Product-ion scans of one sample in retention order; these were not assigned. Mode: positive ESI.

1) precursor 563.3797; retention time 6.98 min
[563.374=1.000 561.389=0.729 250.925=0.391 226.952=0.331 386.119=0.331 547.470=0.331 227.953=0.316 270.965=0.286 257.063=0.271 336.209=0.271]

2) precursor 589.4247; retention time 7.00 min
[589.428=1.000 293.221=0.074 393.223=0.069 175.038=0.066 545.383=0.065 143.031=0.062 365.094=0.062 460.340=0.060 107.970=0.058 171.072=0.058]

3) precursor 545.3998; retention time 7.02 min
[545.402=1.000 184.890=0.193 543.398=0.164 457.223=0.158 276.130=0.143 121.036=0.128 184.130=0.128 307.186=0.128 356.246=0.122 207.063=0.113]

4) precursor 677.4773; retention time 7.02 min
[677.478=1.000 415.188=0.129 482.271=0.109 148.981=0.104 357.242=0.087 184.891=0.083 638.420=0.079 220.001=0.078 674.475=0.076 311.253=0.074]

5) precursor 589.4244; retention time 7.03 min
[589.424=1.000 388.967=0.533 108.086=0.523 158.970=0.495 184.895=0.458 134.011=0.430 373.855=0.411 563.890=0.402 456.870=0.365 337.096=0.355]

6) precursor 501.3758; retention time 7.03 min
[501.378=1.000 342.301=0.103 158.971=0.099 214.136=0.096 278.015=0.088 167.040=0.085 462.326=0.079 249.172=0.072 463.192=0.072 468.209=0.061]

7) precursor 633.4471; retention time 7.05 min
[633.454=1.000 301.924=0.079 248.096=0.076 158.960=0.073 427.226=0.069 506.135=0.067 301.150=0.063 360.889=0.061 227.890=0.060 373.217=0.060]

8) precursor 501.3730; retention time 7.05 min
[501.376=1.000 123.120=0.133 184.888=0.116 235.003=0.116 299.184=0.108 499.414=0.104 192.990=0.099 147.085=0.092 247.175=0.092 499.237=0.087]

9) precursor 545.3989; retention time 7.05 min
[545.400=1.000 214.130=0.329 402.272=0.329 543.381=0.297 140.144=0.290 305.145=0.277 542.192=0.271 343.134=0.264 186.895=0.252 449.476=0.252]

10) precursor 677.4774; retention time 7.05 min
[677.486=1.000 161.019=0.487 132.990=0.398 219.956=0.372 377.814=0.345 446.995=0.345 294.329=0.336 530.659=0.327 674.640=0.327 667.792=0.319]

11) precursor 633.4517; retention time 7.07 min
[633.457=1.000 226.954=0.174 353.281=0.162 158.957=0.129 421.102=0.123 521.302=0.123 602.847=0.123 371.174=0.117 202.084=0.114 301.081=0.114]

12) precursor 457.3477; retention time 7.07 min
[457.353=1.000 263.239=0.116 313.216=0.114 132.993=0.111 321.280=0.109 110.975=0.102 218.860=0.102 254.012=0.097 296.204=0.084 455.370=0.084]

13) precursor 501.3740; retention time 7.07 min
[501.371=1.000 462.276=0.253 293.207=0.236 243.121=0.230 158.970=0.224 361.782=0.213 442.700=0.213 459.209=0.207 463.192=0.207 255.241=0.201]

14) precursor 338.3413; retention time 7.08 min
[224.127=1.000 336.252=0.959 150.091=0.517 161.957=0.422 152.102=0.415 109.065=0.381 165.050=0.347 170.154=0.347 136.114=0.326 195.075=0.306]

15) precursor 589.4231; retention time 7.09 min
[589.427=1.000 184.884=0.082 587.644=0.064 287.863=0.060 497.783=0.057 107.973=0.055 448.279=0.054 208.040=0.043 407.209=0.043 210.098=0.042]

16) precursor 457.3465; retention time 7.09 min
[457.351=1.000 208.146=0.374 280.159=0.374 157.123=0.351 197.009=0.328 359.133=0.321 170.967=0.298 169.101=0.260 340.209=0.252 450.346=0.198]

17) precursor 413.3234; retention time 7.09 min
[413.326=1.000 109.028=0.227 299.277=0.191 329.191=0.191 132.078=0.159 156.946=0.136 161.115=0.132 411.203=0.118 313.201=0.077 285.155=0.050]

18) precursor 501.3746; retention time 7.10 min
[501.374=1.000 183.108=0.426 366.846=0.419 226.942=0.372 164.033=0.357 452.164=0.326 311.183=0.318 253.010=0.279 203.024=0.271 337.992=0.264]

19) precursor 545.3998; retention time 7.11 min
[545.402=1.000 387.046=0.076 484.783=0.064 120.994=0.060 125.096=0.060 212.168=0.060 208.014=0.056 216.007=0.053 543.303=0.051 104.014=0.050]

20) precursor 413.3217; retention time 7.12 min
[413.319=1.000 373.928=0.219 161.107=0.158 319.908=0.154 209.078=0.146 148.925=0.131 155.124=0.123 410.900=0.096 390.747=0.081 296.083=0.077]

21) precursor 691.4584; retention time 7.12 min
[691.455=1.000 688.445=0.526 142.950=0.516 313.183=0.495 346.793=0.442 525.805=0.411 281.911=0.389 294.247=0.389 377.775=0.379 479.024=0.379]

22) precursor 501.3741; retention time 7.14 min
[501.376=1.000 184.887=0.060 254.307=0.051 225.167=0.048 109.094=0.046 499.349=0.046 124.989=0.045 393.313=0.045 179.040=0.044 479.504=0.044]

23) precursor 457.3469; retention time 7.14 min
[457.349=1.000 197.921=0.178 225.137=0.138 401.068=0.132 311.250=0.128 374.394=0.128 230.116=0.118 454.236=0.115 184.884=0.112 332.228=0.102]

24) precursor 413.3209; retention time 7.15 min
[413.322=1.000 396.415=0.317 132.084=0.284 301.133=0.240 371.151=0.240 205.080=0.235 393.195=0.229 222.081=0.186 276.093=0.175 352.398=0.169]

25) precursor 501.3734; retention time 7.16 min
[501.374=1.000 107.973=0.107 238.943=0.093 256.183=0.091 233.118=0.089 207.877=0.086 184.887=0.082 226.966=0.082 463.185=0.082 153.093=0.078]

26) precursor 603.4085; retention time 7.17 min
[603.410=1.000 367.964=0.246 313.889=0.237 161.922=0.207 184.889=0.207 132.981=0.190 339.241=0.190 601.290=0.190 458.791=0.181 601.397=0.181]

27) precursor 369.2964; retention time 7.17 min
[137.133=1.000 161.130=0.935 144.097=0.913 283.267=0.913 187.009=0.869 145.105=0.826 324.338=0.826 177.156=0.652 203.098=0.652 356.092=0.196]

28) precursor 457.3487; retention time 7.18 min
[457.351=1.000 177.159=0.100 243.111=0.083 237.975=0.079 180.168=0.075 401.669=0.071 444.284=0.068 287.148=0.063 455.335=0.063 145.981=0.062]

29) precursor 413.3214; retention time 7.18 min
[413.323=1.000 396.421=0.094 378.406=0.084 271.942=0.081 273.332=0.079 315.138=0.079 371.164=0.077 249.065=0.073 177.024=0.072 364.660=0.068]

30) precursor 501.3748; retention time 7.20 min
[501.370=1.000 184.895=0.667 158.965=0.469 392.220=0.414 499.263=0.396 463.186=0.369 226.957=0.333 173.024=0.315 185.149=0.306 499.356=0.306]

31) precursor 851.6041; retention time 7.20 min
[851.601=1.000 371.166=0.202 451.956=0.155 107.964=0.152 808.036=0.137 808.965=0.134 537.373=0.130 502.863=0.127 508.129=0.127 821.592=0.127]

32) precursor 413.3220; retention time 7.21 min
[413.322=1.000 175.122=0.114 367.250=0.103 163.122=0.101 184.885=0.097 355.209=0.088 298.345=0.086 270.339=0.082 221.076=0.077 331.209=0.077]

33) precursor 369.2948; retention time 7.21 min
[369.294=1.000 179.069=0.434 160.994=0.426 147.007=0.402 324.323=0.394 268.268=0.377 142.943=0.344 233.154=0.336 246.996=0.336 304.256=0.328]

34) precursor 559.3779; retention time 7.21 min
[559.383=1.000 387.794=0.110 450.244=0.108 191.026=0.093 268.849=0.088 229.142=0.086 269.871=0.086 320.863=0.086 177.098=0.084 346.793=0.082]

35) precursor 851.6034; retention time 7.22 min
[851.599=1.000 553.395=0.200 563.956=0.196 265.965=0.177 569.671=0.170 717.904=0.170 774.647=0.170 301.153=0.166 226.957=0.162 248.870=0.151]

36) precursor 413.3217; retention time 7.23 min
[413.322=1.000 123.083=0.432 313.092=0.394 189.007=0.386 132.993=0.364 343.220=0.295 309.790=0.265 281.781=0.258 283.276=0.235 300.294=0.227]

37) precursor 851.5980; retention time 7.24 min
[851.603=1.000 543.970=0.290 807.995=0.265 217.088=0.227 313.029=0.219 353.116=0.193 848.491=0.189 287.199=0.181 784.734=0.172 643.641=0.168]

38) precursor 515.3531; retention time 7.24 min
[515.358=1.000 379.157=0.232 345.150=0.179 490.289=0.179 239.118=0.171 269.875=0.167 300.259=0.167 125.034=0.150 277.053=0.146 401.235=0.146]

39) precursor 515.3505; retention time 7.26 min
[136.119=1.000 184.884=0.950 185.928=0.917 373.159=0.800 344.999=0.717 365.117=0.717 184.971=0.700 202.123=0.700 428.185=0.700 208.043=0.667]

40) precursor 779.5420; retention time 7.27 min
[779.546=1.000 498.903=0.448 184.157=0.424 601.212=0.384 777.552=0.368 399.236=0.360 309.090=0.336 451.056=0.328 331.097=0.320 107.966=0.304]

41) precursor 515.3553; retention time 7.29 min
[515.356=1.000 127.036=0.635 448.237=0.506 262.875=0.435 292.771=0.424 369.259=0.424 188.108=0.412 245.919=0.412 158.970=0.400 128.956=0.388]

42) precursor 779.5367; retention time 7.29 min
[427.156=1.000 111.118=0.800 287.165=0.800 441.328=0.750 417.829=0.716 129.986=0.683 406.150=0.683 579.619=0.683 656.903=0.683 180.984=0.633]

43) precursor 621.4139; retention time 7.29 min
[621.415=1.000 619.449=0.173 557.331=0.155 106.951=0.151 399.204=0.127 507.094=0.127 619.372=0.127 447.853=0.124 287.155=0.118 158.970=0.115]

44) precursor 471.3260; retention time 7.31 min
[471.325=1.000 142.984=0.313 402.168=0.270 184.887=0.233 207.882=0.227 172.113=0.221 312.300=0.221 116.054=0.215 433.175=0.215 228.877=0.203]

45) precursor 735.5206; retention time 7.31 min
[735.513=1.000 372.175=0.492 412.803=0.484 650.922=0.445 223.099=0.406 236.993=0.398 243.944=0.359 665.480=0.352 309.076=0.336 524.296=0.336]

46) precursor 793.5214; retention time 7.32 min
[793.531=1.000 619.017=0.327 621.208=0.307 261.077=0.301 171.825=0.294 133.087=0.288 566.749=0.281 724.329=0.274 514.200=0.268 465.062=0.255]

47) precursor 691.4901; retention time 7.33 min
[691.497=1.000 605.421=0.292 99.076=0.183 441.256=0.171 226.963=0.165 425.783=0.156 186.900=0.142 606.415=0.139 333.026=0.133 129.980=0.124]

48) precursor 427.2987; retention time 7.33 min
[427.301=1.000 289.246=0.453 184.884=0.410 213.089=0.342 329.295=0.299 423.761=0.282 425.196=0.273 409.212=0.265 212.111=0.248 242.857=0.231]

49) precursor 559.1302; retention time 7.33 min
[559.128=1.000 128.959=0.624 136.016=0.612 439.824=0.588 184.878=0.529 268.999=0.518 550.814=0.471 557.351=0.471 135.002=0.447 352.891=0.447]

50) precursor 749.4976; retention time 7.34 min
[749.500=1.000 630.849=0.346 308.912=0.327 653.331=0.327 439.160=0.308 456.083=0.308 249.191=0.302 227.944=0.296 603.409=0.296 107.964=0.283]

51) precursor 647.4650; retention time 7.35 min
[647.467=1.000 158.959=0.228 561.401=0.183 128.962=0.163 636.158=0.163 135.013=0.155 341.329=0.146 473.806=0.138 129.987=0.135 140.036=0.130]

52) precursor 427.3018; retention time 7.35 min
[427.307=1.000 148.973=0.783 425.296=0.511 277.056=0.446 311.296=0.446 325.338=0.370 309.209=0.141 178.912=0.109 387.868=0.054]

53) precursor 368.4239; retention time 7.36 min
[368.424=1.000 324.323=0.222 325.317=0.204 151.023=0.187 339.790=0.160 350.208=0.138 326.326=0.133 203.174=0.129 318.173=0.124 122.970=0.084]

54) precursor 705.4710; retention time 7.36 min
[705.474=1.000 184.893=0.364 173.079=0.321 641.425=0.284 226.952=0.259 345.246=0.253 280.166=0.247 453.744=0.247 553.250=0.241 575.027=0.235]

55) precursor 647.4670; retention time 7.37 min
[647.468=1.000 226.953=0.139 603.409=0.117 367.063=0.115 627.294=0.113 175.956=0.107 330.185=0.098 563.362=0.094 101.099=0.090 306.165=0.088]

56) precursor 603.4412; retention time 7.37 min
[603.442=1.000 179.005=0.149 407.466=0.134 213.019=0.128 594.049=0.128 437.239=0.118 448.780=0.113 517.382=0.113 101.057=0.111 157.081=0.103]

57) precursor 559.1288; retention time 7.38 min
[226.948=1.000 471.323=0.860 270.869=0.825 289.148=0.825 123.041=0.790 170.159=0.772 358.771=0.772 284.251=0.719 169.150=0.702 238.128=0.702]

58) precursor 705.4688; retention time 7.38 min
[705.474=1.000 514.575=0.278 586.636=0.242 453.231=0.232 119.058=0.227 463.196=0.227 345.264=0.222 253.178=0.206 301.084=0.196 347.854=0.196]

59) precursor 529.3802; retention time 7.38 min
[201.823=1.000 303.215=0.447 342.268=0.360 306.356=0.353 243.111=0.293 262.871=0.280 225.027=0.273 303.104=0.273 389.316=0.253 184.884=0.247]

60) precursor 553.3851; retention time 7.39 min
[550.635=1.000 184.890=0.755 117.961=0.633 551.701=0.633 103.955=0.622 129.982=0.589 121.961=0.567 312.318=0.533 312.888=0.511 485.282=0.500]

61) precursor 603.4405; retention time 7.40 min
[603.445=1.000 161.876=0.291 123.114=0.188 601.475=0.184 537.393=0.172 145.955=0.165 201.131=0.155 452.274=0.155 600.953=0.152 207.134=0.149]

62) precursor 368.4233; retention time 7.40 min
[368.423=1.000 353.423=0.215 123.118=0.210 109.105=0.199 286.360=0.177 324.323=0.172 366.099=0.172 364.270=0.167 323.328=0.161 268.973=0.134]

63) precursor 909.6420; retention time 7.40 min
[909.638=1.000 158.967=0.236 851.689=0.210 556.856=0.206 137.899=0.189 184.890=0.189 191.938=0.189 274.099=0.189 607.215=0.185 603.058=0.180]

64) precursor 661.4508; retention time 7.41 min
[661.452=1.000 226.954=0.159 449.937=0.145 326.823=0.133 516.654=0.133 133.084=0.130 570.883=0.130 308.307=0.116 630.120=0.116 517.134=0.110]

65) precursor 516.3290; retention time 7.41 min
[248.126=1.000 175.133=0.914 184.885=0.896 200.860=0.827 252.030=0.810 177.080=0.776 252.877=0.759 266.141=0.707 350.879=0.707 175.107=0.690]

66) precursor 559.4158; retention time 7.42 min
[559.414=1.000 392.847=0.121 525.331=0.113 331.186=0.108 473.362=0.102 221.118=0.099 281.289=0.097 445.754=0.097 184.888=0.095 301.211=0.095]

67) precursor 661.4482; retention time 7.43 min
[661.456=1.000 311.288=0.302 410.255=0.209 646.603=0.209 178.122=0.204 614.391=0.204 175.049=0.196 658.444=0.182 184.893=0.178 587.393=0.173]

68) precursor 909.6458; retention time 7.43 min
[909.649=1.000 482.385=0.315 311.281=0.303 369.198=0.279 560.059=0.279 367.193=0.273 161.016=0.267 436.807=0.260 553.246=0.260 363.924=0.255]

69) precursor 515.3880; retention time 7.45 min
[515.391=1.000 177.172=0.130 452.219=0.126 213.153=0.114 513.369=0.114 257.242=0.109 158.961=0.104 217.945=0.104 395.808=0.104 455.319=0.104]

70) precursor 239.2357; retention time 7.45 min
[211.123=1.000 128.068=0.567 96.082=0.533 117.961=0.489 198.120=0.489 212.146=0.444 237.144=0.433 197.108=0.400 95.088=0.378 224.132=0.289]

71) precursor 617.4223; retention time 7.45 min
[617.419=1.000 352.353=0.224 184.884=0.208 255.085=0.208 287.001=0.191 556.645=0.191 613.795=0.191 497.313=0.187 584.392=0.187 529.307=0.183]

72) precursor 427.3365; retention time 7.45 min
[311.291=1.000 389.219=0.506 353.127=0.483 381.343=0.472 270.244=0.449 393.234=0.438 158.967=0.416 165.032=0.405 270.932=0.393 186.895=0.382]

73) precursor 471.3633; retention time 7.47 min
[471.367=1.000 172.117=0.209 117.058=0.120 116.054=0.118 123.092=0.116 173.115=0.112 150.987=0.106 307.050=0.101 359.269=0.101 315.188=0.095]

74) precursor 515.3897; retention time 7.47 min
[515.390=1.000 421.070=0.153 282.159=0.144 203.850=0.125 415.282=0.112 511.339=0.109 252.875=0.106 342.269=0.106 487.579=0.106 513.398=0.100]

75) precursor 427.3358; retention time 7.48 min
[427.339=1.000 173.184=0.355 412.913=0.349 112.045=0.303 168.073=0.296 359.956=0.276 186.884=0.270 158.957=0.263 357.160=0.250 311.288=0.230]

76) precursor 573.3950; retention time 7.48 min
[573.397=1.000 348.784=0.167 529.418=0.147 126.060=0.141 138.903=0.141 511.303=0.141 105.035=0.137 505.353=0.137 527.414=0.134 454.275=0.127]

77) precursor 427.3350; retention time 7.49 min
[427.340=1.000 139.822=0.106 393.223=0.106 425.488=0.104 141.096=0.099 311.295=0.079 347.258=0.077 425.303=0.077 185.893=0.074 358.150=0.074]

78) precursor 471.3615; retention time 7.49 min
[471.367=1.000 172.115=0.435 353.135=0.267 310.159=0.241 116.061=0.228 129.985=0.198 132.988=0.194 463.244=0.194 243.960=0.185 179.896=0.181]

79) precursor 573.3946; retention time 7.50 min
[573.400=1.000 184.892=0.143 519.069=0.137 250.169=0.120 415.355=0.117 527.368=0.114 107.966=0.111 226.220=0.111 555.993=0.111 177.101=0.106]

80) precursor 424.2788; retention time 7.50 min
[376.323=1.000 140.956=0.976 310.825=0.929 245.145=0.905 146.988=0.833 253.137=0.690 381.293=0.667 364.350=0.643 421.372=0.524 278.144=0.357]

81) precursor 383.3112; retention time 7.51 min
[383.309=1.000 324.331=0.294 142.940=0.229 223.138=0.216 352.376=0.203 184.887=0.190 158.108=0.033]

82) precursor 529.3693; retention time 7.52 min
[529.373=1.000 156.137=0.190 303.105=0.153 368.285=0.153 527.514=0.139 140.147=0.134 450.798=0.126 527.345=0.115 185.890=0.110 465.225=0.110]

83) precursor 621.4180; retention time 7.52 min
[621.417=1.000 619.439=0.368 130.055=0.327 186.088=0.310 240.969=0.292 107.939=0.263 311.323=0.263 353.131=0.257 273.105=0.251 240.234=0.240]

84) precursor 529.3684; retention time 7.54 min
[529.373=1.000 527.852=0.239 490.192=0.213 377.153=0.201 123.117=0.184 224.839=0.184 389.442=0.184 482.380=0.184 129.991=0.180 347.246=0.176]

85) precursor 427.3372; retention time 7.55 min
[427.343=1.000 174.089=0.754 315.134=0.696 98.880=0.681 327.219=0.652 225.045=0.637 158.967=0.478 305.163=0.449 369.175=0.449 232.872=0.420]

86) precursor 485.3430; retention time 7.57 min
[485.345=1.000 429.277=0.200 482.249=0.200 301.965=0.192 412.072=0.188 398.743=0.183 184.890=0.167 156.953=0.150 217.091=0.150 330.181=0.150]

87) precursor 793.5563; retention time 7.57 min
[793.565=1.000 172.120=0.139 374.926=0.139 226.947=0.134 317.031=0.121 749.375=0.121 213.010=0.118 418.789=0.118 724.474=0.118 538.403=0.113]

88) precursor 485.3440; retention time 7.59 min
[485.347=1.000 361.263=0.359 457.074=0.352 348.245=0.344 369.818=0.344 117.083=0.336 185.882=0.328 118.093=0.305 275.280=0.281 355.127=0.273]

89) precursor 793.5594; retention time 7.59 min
[793.560=1.000 298.115=0.192 203.774=0.179 262.862=0.166 265.962=0.159 337.016=0.153 409.816=0.153 492.045=0.153 384.252=0.149 107.966=0.143]

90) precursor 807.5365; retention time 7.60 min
[807.544=1.000 569.178=0.316 467.537=0.310 792.436=0.304 539.420=0.297 358.187=0.285 407.201=0.279 132.986=0.272 265.958=0.272 762.421=0.272]

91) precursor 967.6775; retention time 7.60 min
[967.685=1.000 226.957=0.487 527.770=0.282 947.006=0.272 384.950=0.241 294.934=0.226 633.777=0.226 352.794=0.220 898.635=0.210 965.717=0.210]

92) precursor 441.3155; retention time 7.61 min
[441.319=1.000 250.220=0.288 158.970=0.249 275.142=0.249 359.914=0.219 302.284=0.200 112.073=0.185 107.964=0.171 319.236=0.166 341.227=0.161]

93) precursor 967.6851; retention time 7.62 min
[967.684=1.000 252.883=0.458 437.881=0.292 339.164=0.250 241.921=0.213 207.088=0.208 533.754=0.208 537.411=0.208 540.854=0.199 264.821=0.185]

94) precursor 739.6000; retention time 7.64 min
[381.298=1.000 385.232=0.287 382.301=0.275 737.500=0.226 377.352=0.172 508.323=0.166 655.429=0.163 212.090=0.152 217.091=0.143 279.074=0.129]

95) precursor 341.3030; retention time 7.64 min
[156.112=1.000 317.138=0.768 255.241=0.732 185.114=0.696 241.027=0.643 172.167=0.571 311.151=0.500 135.164=0.250 149.194=0.089 251.948=0.089]

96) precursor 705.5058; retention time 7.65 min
[705.516=1.000 293.197=0.143 567.991=0.136 107.962=0.129 229.971=0.126 242.860=0.119 155.074=0.112 477.292=0.112 386.788=0.104 573.283=0.104]

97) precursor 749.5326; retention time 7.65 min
[385.237=1.000 749.533=0.763 710.393=0.407 346.794=0.363 302.862=0.341 654.309=0.333 164.914=0.326 378.817=0.326 411.034=0.326 451.293=0.326]

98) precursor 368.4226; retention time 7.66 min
[368.424=1.000 324.320=0.211 114.126=0.206 176.075=0.154 185.887=0.154 232.832=0.145 203.055=0.140 320.307=0.123 323.747=0.123 283.279=0.118]

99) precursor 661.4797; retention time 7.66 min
[661.485=1.000 512.194=0.128 305.170=0.121 388.854=0.116 625.447=0.114 346.887=0.111 304.857=0.109 379.945=0.109 583.055=0.109 304.225=0.106]

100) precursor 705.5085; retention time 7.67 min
[705.511=1.000 226.947=0.237 703.515=0.197 132.990=0.166 635.442=0.156 135.004=0.153 281.093=0.149 179.053=0.142 184.884=0.142 423.171=0.139]

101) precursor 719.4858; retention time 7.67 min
[719.489=1.000 226.952=0.384 306.879=0.344 158.962=0.331 117.094=0.318 265.965=0.318 703.510=0.311 545.400=0.285 717.457=0.285 343.127=0.278]

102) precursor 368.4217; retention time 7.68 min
[368.424=1.000 284.077=0.173 325.335=0.166 142.119=0.153 323.124=0.149 229.799=0.142 338.173=0.142 366.377=0.136 184.892=0.132 324.323=0.132]

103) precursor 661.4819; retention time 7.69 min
[661.483=1.000 226.947=0.170 184.886=0.133 173.087=0.127 387.313=0.125 621.397=0.122 135.006=0.119 301.129=0.119 304.996=0.119 381.284=0.114]

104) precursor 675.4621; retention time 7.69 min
[675.467=1.000 537.404=0.375 175.144=0.233 672.417=0.210 658.153=0.201 630.474=0.196 158.967=0.192 184.891=0.187 480.481=0.187 673.483=0.187]

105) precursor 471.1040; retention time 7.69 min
[172.118=1.000 154.923=0.333 174.105=0.312 335.734=0.280 289.111=0.274 353.112=0.263 182.890=0.258 128.956=0.242 205.051=0.237 116.050=0.231]

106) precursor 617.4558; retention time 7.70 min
[617.457=1.000 240.959=0.240 170.934=0.128 200.860=0.124 255.187=0.109 124.110=0.099 196.973=0.099 242.956=0.099 142.931=0.090 420.428=0.090]

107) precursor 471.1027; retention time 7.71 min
[172.116=1.000 116.055=0.766 174.111=0.621 111.875=0.436 422.160=0.387 144.980=0.355 118.044=0.331 431.399=0.331 208.066=0.314 128.139=0.298]

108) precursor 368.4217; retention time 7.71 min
[368.421=1.000 173.853=0.171 212.148=0.171 196.978=0.150 328.166=0.146 324.324=0.143 168.078=0.139 284.107=0.136 342.334=0.136 184.900=0.132]

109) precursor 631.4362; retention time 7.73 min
[631.436=1.000 542.637=0.194 174.951=0.182 233.906=0.172 469.174=0.172 628.914=0.157 226.957=0.138 312.297=0.135 586.429=0.135 279.181=0.129]

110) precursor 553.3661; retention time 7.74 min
[551.348=1.000 550.632=0.991 299.360=0.646 551.631=0.543 179.077=0.431 505.312=0.414 123.076=0.396 353.838=0.388 358.145=0.388 225.120=0.379]

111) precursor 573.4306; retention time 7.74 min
[573.431=1.000 282.045=0.206 571.386=0.198 311.294=0.187 543.171=0.179 366.686=0.168 388.167=0.160 175.020=0.156 516.260=0.156 571.349=0.156]

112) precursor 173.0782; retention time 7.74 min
[160.097=1.000 159.095=0.715 157.902=0.390 142.064=0.366 156.080=0.325 158.090=0.317 146.080=0.285 131.078=0.276 132.078=0.260 129.072=0.236]

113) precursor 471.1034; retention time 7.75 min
[172.115=1.000 116.054=0.583 173.118=0.196 286.042=0.158 174.121=0.115 117.051=0.113 128.143=0.113 118.052=0.095 381.669=0.083 169.793=0.081]

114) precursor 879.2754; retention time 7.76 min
[471.106=1.000 473.105=0.565 172.116=0.521 116.053=0.200 472.109=0.175 474.105=0.101 286.038=0.067 475.097=0.065 537.398=0.056 128.143=0.052]

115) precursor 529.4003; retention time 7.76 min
[529.408=1.000 105.076=0.114 527.313=0.112 325.127=0.101 471.064=0.099 526.358=0.099 340.195=0.093 527.765=0.093 162.056=0.091 443.371=0.091]

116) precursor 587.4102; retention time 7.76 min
[587.417=1.000 584.888=0.161 584.466=0.139 400.956=0.129 226.953=0.122 426.461=0.120 190.010=0.117 576.843=0.112 184.894=0.102 186.887=0.100]

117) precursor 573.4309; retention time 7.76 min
[573.436=1.000 240.959=0.369 570.869=0.284 172.109=0.270 123.118=0.261 308.101=0.257 186.091=0.252 555.354=0.221 571.397=0.212 133.094=0.207]

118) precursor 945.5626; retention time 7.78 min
[537.392=1.000 538.394=0.233 227.078=0.200 226.952=0.145 943.715=0.132 431.164=0.128 432.156=0.111 539.399=0.100 789.168=0.095 540.389=0.087]

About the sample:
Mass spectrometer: maXis
Study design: Spectral library of NIH Natural Product Library compounds, each acquired as a single pure compound at 10 µM in methanol by LC-MS/MS. There is no biological comparison; the runs serve as reference spectra.
Run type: standard
Method: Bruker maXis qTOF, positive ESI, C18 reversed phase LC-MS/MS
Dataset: NIH Natural Products Library
Accession: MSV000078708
